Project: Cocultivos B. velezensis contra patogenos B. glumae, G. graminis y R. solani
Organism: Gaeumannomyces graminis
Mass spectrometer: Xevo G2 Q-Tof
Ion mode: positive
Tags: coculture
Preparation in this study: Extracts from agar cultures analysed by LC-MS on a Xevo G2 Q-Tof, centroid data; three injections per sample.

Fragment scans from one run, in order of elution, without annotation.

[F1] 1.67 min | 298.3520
Abundant [> 50 %]	298.3532
Less abundant [10–50 %]	144.0855, 158.1953, 186.2240
Low abundance [≤ 10 %]	71.0881, 80.0553, 93.0673, 103.9621, 105.0750, 107.0849, 115.0596, 116.0602, 117.0676, 121.9138, 125.0776, 130.0530, 130.0839, 137.0975, 143.0892, 145.1046, 151.9441, 153.0785, 155.0884, 156.1839, 159.2042, 167.0976, 182.1243, 185.1276, 187.2330, 192.1347, 194.9025, 201.0948, 231.1067, 242.1094, 245.1648, 289.8736

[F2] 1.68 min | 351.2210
Abundant [> 50 %]	351.2215
Less abundant [10–50 %]	77.0425, 78.9852, 79.0609, 91.0591, 92.0617, 93.0724, 95.0546, 95.0918, 115.0548, 118.0678, 118.0818, 131.0898, 147.1194, 149.1105, 154.8985, 163.1210, 169.1040, 172.0821, 183.1066, 205.1360, 211.8768, 246.1014, 276.9060, 335.2234
Low abundance [≤ 10 %]	97.0533, 97.0798, 107.0899, 128.0660, 130.0818, 136.0681, 154.0815, 168.9915, 195.0285, 221.1262, 224.1431

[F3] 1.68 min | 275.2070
Abundant [> 50 %]	91.0572, 105.0731
Less abundant [10–50 %]	77.0415, 79.0580, 81.0734, 93.0736, 95.0889, 103.0582, 107.0891, 117.0735, 119.0897, 132.9104, 133.1046, 133.9187
Low abundance [≤ 10 %]	67.0572, 78.0452, 80.0593, 92.0612, 97.0678, 106.0770, 107.0536, 109.1059, 115.0570, 118.0771, 121.0723, 121.1063, 128.0648, 129.0754, 131.0909, 135.1203, 145.1061, 147.1230, 149.1363, 149.9099, 151.9278, 167.9218

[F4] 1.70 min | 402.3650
Abundant [> 50 %]	283.2691
Less abundant [10–50 %]	174.1325, 284.2711

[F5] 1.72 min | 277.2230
Abundant [> 50 %]	79.0576, 91.0573, 93.0727
Less abundant [10–50 %]	77.0420, 81.0730, 95.0887, 105.0730, 107.0892, 119.0898, 121.1047, 135.1205
Low abundance [≤ 10 %]	67.0586, 80.0605, 83.0902, 92.0608, 94.0752, 97.0673, 103.0567, 106.0761, 108.0958, 109.1040, 117.0728, 123.0838, 129.0726, 131.0893, 132.9078, 133.1050, 133.9151, 136.1226, 143.0898, 145.1024, 147.1209, 149.1384, 149.9100, 150.9169

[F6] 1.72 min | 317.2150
Abundant [> 50 %]	155.0911, 247.0873
Less abundant [10–50 %]	79.0580, 88.0198, 105.0733, 112.0669, 121.1138, 132.0226, 132.0806, 145.1122, 148.0844, 157.0869, 167.0815, 170.1023, 175.1163, 175.1286, 205.1095, 229.0829, 232.1212, 236.9098, 245.1166, 249.1140, 257.0792, 257.1952, 272.1404, 276.9016, 301.1643, 308.8878
Low abundance [≤ 10 %]	91.0534, 97.0321, 130.0774, 166.0647, 174.0646, 193.1072, 219.0952, 235.1362

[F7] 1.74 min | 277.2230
Abundant [> 50 %]	79.0570, 91.0579, 93.0729, 107.0883
Less abundant [10–50 %]	77.0420, 81.0727, 95.0880, 105.0725, 119.0900, 121.1034, 132.9052, 133.9146, 135.1210
Low abundance [≤ 10 %]	67.0575, 78.0448, 92.0589, 94.0788, 95.0518, 97.0680, 106.0781, 108.0924, 109.1031, 115.0577, 117.0729, 118.0809, 120.0952, 122.1095, 123.0851, 129.0736, 131.0899, 133.1037, 145.1057, 147.1197, 149.1393, 149.9122, 150.9185

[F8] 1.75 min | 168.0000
Abundant [> 50 %]	135.0175
Less abundant [10–50 %]	77.0414, 108.0068, 109.0131, 124.0260, 136.0243, 167.9986
Low abundance [≤ 10 %]	65.0415, 80.0519, 90.0362, 92.0527, 110.0208, 134.0100, 134.0645, 137.0167

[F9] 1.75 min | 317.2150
Abundant [> 50 %]	247.0933
Less abundant [10–50 %]	84.9639, 131.0697, 146.1028, 219.1025, 229.0712, 275.0852
Low abundance [≤ 10 %]	86.1080, 91.0614, 95.0886, 107.0841, 116.0539, 117.0681, 118.0701, 121.0454, 129.0771, 136.0681, 155.0619, 161.0939, 162.0919, 175.0615, 178.1156, 197.0861, 198.0090, 198.1347, 198.1792, 199.0561, 202.0764, 210.8759, 211.8807, 218.0838, 233.1181, 244.1426, 249.0637, 258.9198, 259.1346

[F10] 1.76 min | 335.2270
Abundant [> 50 %]	258.8978
Less abundant [10–50 %]	105.0753, 107.0548, 116.0582, 130.0677, 136.0270, 144.0951, 153.9897, 158.1045, 158.9915, 167.9515, 167.9970, 251.9034, 276.8984
Low abundance [≤ 10 %]	81.0743, 117.0767, 131.0928, 135.1081, 142.0665, 148.0818, 149.1310, 155.0968, 156.0126, 176.0310, 180.1068, 186.0818, 197.0295, 212.8731, 215.9520, 216.9312, 218.8942, 238.8793, 275.0749, 276.0894, 280.1418, 297.9945

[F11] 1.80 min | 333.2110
Abundant [> 50 %]	91.0578, 107.0833, 166.9880, 205.1423
Less abundant [10–50 %]	80.0612, 95.0637, 97.1085, 103.0578, 119.0841, 119.0944, 122.0769, 129.0688, 132.0818, 135.0822, 145.0716, 147.9139, 147.9924, 150.0625, 155.0923, 156.9961, 165.0093, 175.1070, 177.1350, 179.0204, 183.1152, 185.0102, 192.0818, 203.0808, 204.1432, 216.0495, 250.1469, 251.0591, 273.2085, 276.9124, 277.9007, 317.1942

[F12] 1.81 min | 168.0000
Abundant [> 50 %]	135.0179
Less abundant [10–50 %]	65.0437, 77.0417, 92.0543, 108.0061, 109.0152, 110.0190, 124.0249, 136.0237, 167.9966
Low abundance [≤ 10 %]	63.0166, 79.0564, 80.0525, 81.0548, 90.0361, 91.0584, 96.0084, 96.9613, 109.0902, 111.0108, 112.0297, 128.0699, 128.1419, 134.0069, 134.0644, 153.0767

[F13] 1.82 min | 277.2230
Abundant [> 50 %]	79.0572, 91.0574, 93.0731
Less abundant [10–50 %]	77.0417, 81.0732, 95.0881, 105.0736, 107.0885, 119.0889, 121.1048, 135.1209
Low abundance [≤ 10 %]	67.0580, 78.0447, 80.0597, 83.0893, 92.0600, 94.0772, 95.0506, 96.0914, 103.0601, 106.0765, 109.0686, 109.1050, 111.0844, 117.0736, 123.0821, 129.0648, 129.0763, 131.0889, 133.1052, 135.0871, 143.0901, 145.1051, 149.1355

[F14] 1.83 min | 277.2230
Abundant [> 50 %]	79.0576, 91.0572, 93.0732
Less abundant [10–50 %]	77.0414, 81.0735, 95.0886, 105.0731, 107.0889, 119.0890, 121.1047
Low abundance [≤ 10 %]	67.0577, 78.0460, 83.0882, 92.0615, 94.0777, 103.0576, 109.0669, 109.1045, 111.0829, 115.0566, 117.0734, 129.0742, 131.0892, 133.1045, 135.1202, 145.1065, 147.1209, 149.1383

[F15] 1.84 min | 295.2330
Abundant [> 50 %]	79.0575, 91.0574, 105.0732
Less abundant [10–50 %]	67.0577, 77.0420, 81.0732, 83.0520, 93.0734, 95.0517, 95.0889, 97.0694, 107.0889, 109.1044, 111.0840, 119.0889, 133.1051, 147.1221, 165.1324
Low abundance [≤ 10 %]	81.0367, 82.0758, 83.0892, 92.0615, 106.0780, 107.0529, 109.0687, 117.0735, 121.1026, 123.0830, 128.0659, 129.0743, 131.0884, 135.1202, 143.0898, 145.1051, 149.1027, 151.1161

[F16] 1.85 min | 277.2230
Abundant [> 50 %]	79.0574, 91.0575, 93.0733
Less abundant [10–50 %]	67.0571, 77.0419, 81.0730, 95.0885, 105.0733, 107.0879, 119.0892, 121.1041, 133.1051
Low abundance [≤ 10 %]	83.0886, 92.0608, 94.0768, 95.0532, 97.0676, 106.0762, 109.0679, 109.1041, 111.0830, 115.0584, 117.0731, 128.0657, 129.0725, 131.0887, 135.1209, 145.1057, 147.1209, 149.1377

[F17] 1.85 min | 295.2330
Abundant [> 50 %]	79.0573, 91.0571, 105.0735
Less abundant [10–50 %]	67.0572, 77.0419, 81.0732, 83.0527, 93.0736, 95.0518, 95.0887, 97.0671, 107.0892, 111.0843, 119.0886, 133.1057, 165.1319
Low abundance [≤ 10 %]	81.0379, 83.0887, 92.0605, 103.0569, 106.0763, 109.0691, 109.1054, 115.0565, 117.0718, 121.1046, 123.0847, 128.0654, 129.0732, 131.0902, 135.1194, 145.1061, 147.1216, 149.1017, 151.1142, 157.1043

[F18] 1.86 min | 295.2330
Abundant [> 50 %]	81.0734, 91.0575, 105.0735
Less abundant [10–50 %]	67.0574, 77.0419, 79.0576, 83.0525, 93.0727, 95.0523, 95.0886, 97.0673, 107.0890, 109.0681, 111.0834, 119.0891, 133.1044, 147.1216, 165.1322
Low abundance [≤ 10 %]	80.0613, 81.0359, 83.0882, 92.0604, 106.0769, 109.1037, 117.0729, 121.1056, 123.0831, 123.1212, 128.0640, 129.0740, 131.0890, 143.0908, 145.1062, 149.0996, 151.1141, 157.1020

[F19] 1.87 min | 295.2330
Abundant [> 50 %]	81.0733, 91.0576, 93.0727, 105.0734
Less abundant [10–50 %]	67.0578, 77.0417, 79.0574, 83.0527, 83.0873, 92.0617, 95.0529, 95.0889, 97.0689, 107.0885, 111.0837, 119.0888, 133.1042, 151.1151
Low abundance [≤ 10 %]	81.0350, 97.1032, 106.0773, 107.0508, 109.0671, 109.1039, 117.0740, 121.1038, 123.0852, 128.0662, 129.0744, 131.0873, 135.1206, 143.0884, 147.1223, 149.1001, 161.1376, 165.1320

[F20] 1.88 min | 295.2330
Abundant [> 50 %]	91.0575, 105.0733
Less abundant [10–50 %]	67.0570, 77.0416, 79.0575, 81.0729, 83.0518, 93.0730, 95.0517, 95.0886, 97.0676, 107.0894, 109.0692, 109.1052, 119.0890, 133.1052, 165.1310
Low abundance [≤ 10 %]	69.0729, 81.0378, 83.0893, 92.0609, 94.0754, 99.0848, 111.0848, 117.0738, 121.1049, 123.0848, 128.0688, 129.0720, 131.0895, 135.1210, 145.1077, 147.1207, 149.1009, 151.1156, 161.1376

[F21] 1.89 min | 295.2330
Abundant [> 50 %]	79.0576, 81.0730, 91.0571, 93.0737, 105.0735
Less abundant [10–50 %]	67.0563, 77.0417, 83.0530, 83.0900, 95.0512, 95.0883, 97.0689, 107.0887, 109.0680, 109.1055, 111.0840, 117.0747, 119.0893, 121.1063, 129.0761, 131.0904, 132.0828, 133.1055, 174.1326
Low abundance [≤ 10 %]	80.0614, 82.0770, 92.0603, 118.0709, 123.0855, 128.0660, 144.0864, 149.1011, 159.1075, 161.1387, 165.1308, 179.1390

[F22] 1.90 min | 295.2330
Abundant [> 50 %]	81.0727, 91.0579, 93.0735, 105.0741
Less abundant [10–50 %]	67.0581, 77.0417, 79.0572, 83.0541, 92.0600, 95.0547, 95.0889, 97.0682, 106.0772, 107.0533, 107.0893, 109.1050, 111.0846, 118.0699, 119.0907, 121.1055, 129.0743, 133.1030, 135.1239, 147.1221, 151.1175, 174.1312
Low abundance [≤ 10 %]	69.0736, 81.0366, 83.0880, 94.0757, 117.0720, 120.0916, 131.0907, 132.0858, 143.0871, 144.0888

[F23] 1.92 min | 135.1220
Abundant [> 50 %]	77.0424, 79.0576, 91.0561
Less abundant [10–50 %]	65.0434, 77.0349, 78.0461, 81.0691, 93.0728, 103.0554, 105.0756
Low abundance [≤ 10 %]	66.0508, 78.0530, 80.0578, 81.0784, 92.0350, 93.0835, 107.0539, 107.0950

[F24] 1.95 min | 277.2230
Abundant [> 50 %]	79.0574, 91.0578, 93.0731
Less abundant [10–50 %]	67.0576, 77.0419, 81.0732, 95.0889, 105.0733, 107.0888, 119.0890, 121.1055, 135.1209
Low abundance [≤ 10 %]	78.0455, 80.0608, 83.0881, 92.0603, 94.0771, 103.0580, 106.0751, 109.0676, 109.1037, 115.0573, 117.0722, 129.0745, 131.0892, 133.1054, 145.1058, 147.1231, 149.1358, 149.9122

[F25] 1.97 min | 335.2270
Abundant [> 50 %]	209.8818, 276.9004, 277.8949, 335.2291
Less abundant [10–50 %]	115.0557, 122.0788, 128.9678, 132.0966, 133.1057, 134.0651, 137.1233, 146.9882, 148.0882, 148.1181, 148.9957, 154.0750, 155.0943, 183.0498, 201.0503, 205.0733, 205.1212, 212.0855, 213.1224, 214.0878, 215.1286, 222.1463, 227.0350, 242.2758, 242.2940, 258.8933, 258.9275, 259.9011, 266.0480, 317.2089, 319.2374, 332.3504

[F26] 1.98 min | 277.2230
Abundant [> 50 %]	77.0422, 79.0571, 81.0731, 91.0577, 93.0729, 95.0891
Less abundant [10–50 %]	67.0577, 105.0729, 107.0887, 109.1037, 119.0892, 121.1055, 135.1208, 145.1064
Low abundance [≤ 10 %]	69.0731, 80.0608, 82.0768, 92.0605, 94.0758, 97.0694, 103.0584, 106.0774, 108.0918, 115.0563, 117.0738, 131.0882, 132.9093, 133.1051, 133.9140, 137.0982, 147.1225, 149.1374, 149.9097, 150.9166, 151.9251, 157.1042

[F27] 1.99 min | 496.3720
Abundant [> 50 %]	236.1552
Less abundant [10–50 %]	237.1587
Low abundance [≤ 10 %]	77.0446, 91.0565, 105.0728, 144.1037, 253.9969, 286.1813, 468.2051

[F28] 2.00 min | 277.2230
Abundant [> 50 %]	79.0573, 81.0728, 91.0584, 93.0735, 95.0901
Less abundant [10–50 %]	67.0575, 77.0424, 105.0738, 106.0746, 107.0892, 109.1037, 119.0898, 121.1051, 131.0910, 132.9085, 133.9163, 135.1196, 149.9102, 150.9195, 167.9224
Low abundance [≤ 10 %]	65.0404, 80.0607, 82.0781, 83.0883, 92.0616, 95.0473, 96.0926, 97.0655, 103.0567, 117.0751, 129.0777, 133.1058, 146.1075, 147.1217, 149.1370, 221.1823

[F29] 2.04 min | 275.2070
Abundant [> 50 %]	91.0578, 105.0735
Less abundant [10–50 %]	77.0419, 79.0574, 81.0727, 92.0614, 93.0736, 95.0890, 103.0592, 107.0902, 117.0756, 119.0886, 128.0661, 131.0903, 132.9061, 133.1011, 133.9151, 147.1238, 149.9099
Low abundance [≤ 10 %]	67.0581, 106.0754, 109.1043, 115.0579, 116.0660, 121.1067, 129.0739, 130.0803, 131.9204, 135.1207, 143.0871, 145.1077, 150.9207, 151.9298, 159.1233, 167.0919, 167.9221

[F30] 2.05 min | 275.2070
Abundant [> 50 %]	91.0573, 105.0739, 119.0888
Less abundant [10–50 %]	77.0418, 79.0573, 81.0735, 93.0729, 95.0882, 107.0902, 117.0743, 131.0898, 132.9085, 133.1038, 133.9172, 150.9177, 167.9234
Low abundance [≤ 10 %]	69.0733, 83.0891, 92.0600, 103.0576, 104.0652, 106.0766, 109.1058, 115.0583, 118.0779, 121.1038, 128.0646, 129.0733, 132.0943, 143.0911, 145.1062, 147.1205, 149.9124, 151.9241, 159.1180, 161.1397

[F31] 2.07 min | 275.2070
Abundant [> 50 %]	91.0576, 105.0733
Less abundant [10–50 %]	77.0418, 79.0578, 81.0728, 93.0728, 95.0891, 107.0893, 117.0733, 119.0883, 121.1042, 131.0889, 133.1051, 133.9170, 147.1210
Low abundance [≤ 10 %]	67.0568, 92.0629, 103.0570, 106.0776, 107.0529, 109.1017, 118.0745, 128.0658, 129.0713, 132.9068, 135.1221, 143.0891, 145.1049, 149.9104, 159.1208, 161.1363, 167.9232, 173.1359

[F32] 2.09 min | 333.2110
Abundant [> 50 %]	91.0578
Less abundant [10–50 %]	79.0657, 92.0611, 240.2723
Low abundance [≤ 10 %]	81.0755, 83.0461, 93.0733, 95.0908, 103.0556, 105.0746, 105.9580, 109.1027, 119.0943, 120.0876, 131.0716, 133.0441, 138.9681, 142.0800, 165.0599, 165.0918, 181.1058, 184.1169, 241.2783, 253.8883, 258.9090, 276.8939, 276.9549, 287.1247

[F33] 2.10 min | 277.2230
Abundant [> 50 %]	79.0572, 91.0576, 93.0729
Less abundant [10–50 %]	67.0566, 77.0415, 81.0731, 95.0896, 105.0730, 107.0886, 109.1048, 119.0896, 121.1053, 131.0894, 135.1223
Low abundance [≤ 10 %]	65.0426, 69.0729, 80.0607, 92.0616, 94.0782, 95.0524, 97.0709, 106.0789, 107.0527, 109.0636, 117.0738, 118.0773, 121.0701, 128.0647, 130.0782, 132.9065, 133.1056, 133.9150, 145.1063, 147.1194, 149.9120, 161.1374

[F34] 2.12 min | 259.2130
Abundant [> 50 %]	91.0574, 105.0726, 115.0592, 117.0736
Less abundant [10–50 %]	67.0627, 77.0421, 79.0583, 81.0735, 93.0731, 95.0858, 106.0727, 119.0906, 128.0646, 129.0729, 130.0779, 131.0918, 133.0693, 133.1067, 135.0837, 142.0757, 143.0874, 145.1072, 157.1068, 175.1438
Low abundance [≤ 10 %]	92.0637, 103.0599, 121.1044, 127.0636, 143.0983, 144.0884, 146.1065, 159.1198, 169.1061, 170.1057, 171.1196, 243.2153

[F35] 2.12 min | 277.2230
Abundant [> 50 %]	77.0417, 79.0574, 91.0574, 93.0734
Less abundant [10–50 %]	67.0573, 81.0729, 95.0886, 105.0729, 107.0899, 119.0885, 121.1050, 135.1208
Low abundance [≤ 10 %]	80.0628, 82.0751, 92.0616, 94.0776, 95.0527, 103.0569, 106.0776, 107.0530, 108.0921, 109.0682, 109.1047, 115.0590, 117.0741, 121.0659, 128.0645, 129.0737, 131.0895, 132.9074, 133.1047, 133.9164, 143.0877, 147.1211, 149.1376, 163.1166

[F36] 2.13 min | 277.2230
Abundant [> 50 %]	79.0573, 91.0576, 93.0733
Less abundant [10–50 %]	67.0567, 77.0417, 81.0727, 95.0889, 105.0737, 107.0891, 119.0891, 121.1053, 133.1050, 135.1216
Low abundance [≤ 10 %]	65.0407, 78.0451, 80.0613, 92.0603, 94.0767, 95.0535, 103.0560, 106.0775, 107.0514, 109.0683, 109.1057, 117.0748, 129.0727, 131.0898, 132.9089, 133.9130, 147.1214, 149.1360, 149.9118

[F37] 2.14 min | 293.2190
Abundant [> 50 %]	77.0415, 79.0576, 81.0732, 91.0573, 93.0731, 105.0733
Less abundant [10–50 %]	67.0572, 81.0364, 95.0528, 95.0890, 103.0575, 107.0527, 107.0884, 109.1047, 115.0583, 117.0731, 119.0892, 121.0693, 123.0836, 131.0889, 133.1053, 145.0696, 151.1162
Low abundance [≤ 10 %]	65.0414, 83.0896, 95.0128, 109.0683, 121.1042, 128.0683, 129.0730, 133.0708, 135.1204, 141.0718, 145.1050, 149.0984, 163.1146

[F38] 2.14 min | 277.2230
Abundant [> 50 %]	79.0575, 91.0575, 93.0736
Less abundant [10–50 %]	67.0569, 77.0407, 81.0732, 92.0611, 95.0889, 105.0734, 107.0887, 119.0892, 121.1022, 135.1210
Low abundance [≤ 10 %]	80.0609, 94.0776, 107.0543, 108.0887, 109.1039, 117.0738, 129.0722, 131.0900, 132.9086, 133.1044, 133.9161, 143.0900, 145.1062, 147.1203, 149.9113

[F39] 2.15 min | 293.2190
Abundant [> 50 %]	79.0577, 81.0727, 91.0581, 93.0738
Less abundant [10–50 %]	67.0575, 77.0407, 81.0367, 92.0609, 95.0522, 95.0889, 105.0735, 107.0527, 107.0885, 115.0558, 117.0738, 119.0891, 121.0670, 123.0836, 131.0884, 133.1057, 145.1052
Low abundance [≤ 10 %]	83.0538, 83.0882, 95.0157, 97.0684, 108.0555, 109.0681, 121.1046, 128.0672, 129.0756, 133.0697, 135.0832, 135.1223, 145.0694, 159.1218, 177.1304

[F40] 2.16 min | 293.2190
Abundant [> 50 %]	79.0574, 81.0734, 91.0573, 93.0724, 95.0881, 105.0731
Less abundant [10–50 %]	67.0571, 77.0421, 81.0368, 82.0762, 95.0520, 107.0526, 107.0877, 115.0577, 117.0731, 119.0890, 123.0818, 131.0915, 145.0679, 145.1062
Low abundance [≤ 10 %]	83.0542, 92.0619, 94.0775, 95.0169, 109.0650, 109.0988, 121.0695, 121.1057, 127.0592, 129.0743, 133.1039, 135.1201, 141.0727, 143.0915, 159.1228, 163.1161
